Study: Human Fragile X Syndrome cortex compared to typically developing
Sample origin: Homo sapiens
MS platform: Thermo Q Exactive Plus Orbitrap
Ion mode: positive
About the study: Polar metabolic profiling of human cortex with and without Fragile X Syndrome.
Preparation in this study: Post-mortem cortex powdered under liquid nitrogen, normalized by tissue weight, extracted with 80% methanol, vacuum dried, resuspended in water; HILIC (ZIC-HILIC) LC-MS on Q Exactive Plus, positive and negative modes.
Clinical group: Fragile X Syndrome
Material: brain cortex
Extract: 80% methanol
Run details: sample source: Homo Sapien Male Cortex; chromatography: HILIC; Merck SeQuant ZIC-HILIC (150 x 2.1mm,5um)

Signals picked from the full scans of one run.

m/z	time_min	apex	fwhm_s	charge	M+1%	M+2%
131.064	0.39	1.6e5	20	-	-	-
198.128	0.39	1.6e5	16	-	-	-
444.404	0.39	1.2e5	15	1	28	-
183.095	0.39	8.4e4	13	-	-	-
203.121	0.39	4.7e4	9	-	-	-
470.420	0.39	4.5e4	25	-	-	-
184.170	0.39	3.6e4	22	-	-	-
143.064	0.39	3.3e4	22	-	-	-
150.077	0.39	3.3e4	18	-	-	-
101.071	0.39	2.8e4	34	-	-	-
181.060	0.39	2.8e4	31	-	-	-
122.060	0.39	2.6e4	12	-	-	-
183.149	0.39	2.2e4	20	-	-	-
75.094	0.39	2.2e4	12	-	-	-
200.143	0.42	1.6e5	12	-	-	-
290.074	0.42	1.3e5	13	-	-	-
202.123	0.42	7.5e4	9	-	-	-
173.074	0.42	6.7e4	10	-	-	-
314.284	0.42	6.1e4	13	-	-	-
266.284	0.42	4.5e4	10	-	-	-
114.070	0.42	4.5e4	23	-	-	-
134.060	0.42	3.5e4	23	-	-	-
160.170	0.42	3.0e4	23	-	-	-
186.149	0.42	2.8e4	73	-	-	-
270.243	0.44	2.5e4	16	-	-	-
167.118	0.44	2.3e4	15	-	-	-
88.022	0.46	3.8e5	25	-	-	-
165.139	0.46	2.7e4	20	-	-	-
160.076	0.46	2.6e4	10	-	-	-
183.087	0.46	2.3e4	15	-	-	-
105.954	0.49	4.3e5	6	-	-	-
382.041	0.49	3.0e5	7	-	-	-
278.038	0.49	2.1e5	20	-	-	-
280.096	0.49	1.3e5	20	-	-	-
121.966	0.49	1.1e5	18	-	-	-
302.129	0.49	5.5e4	12	-	-	-
130.065	0.49	4.1e4	12	-	-	-
212.105	0.49	3.7e4	35	-	-	-
92.058	0.49	3.4e4	35	-	-	-
458.383	0.51	4.6e4	29	-	-	-
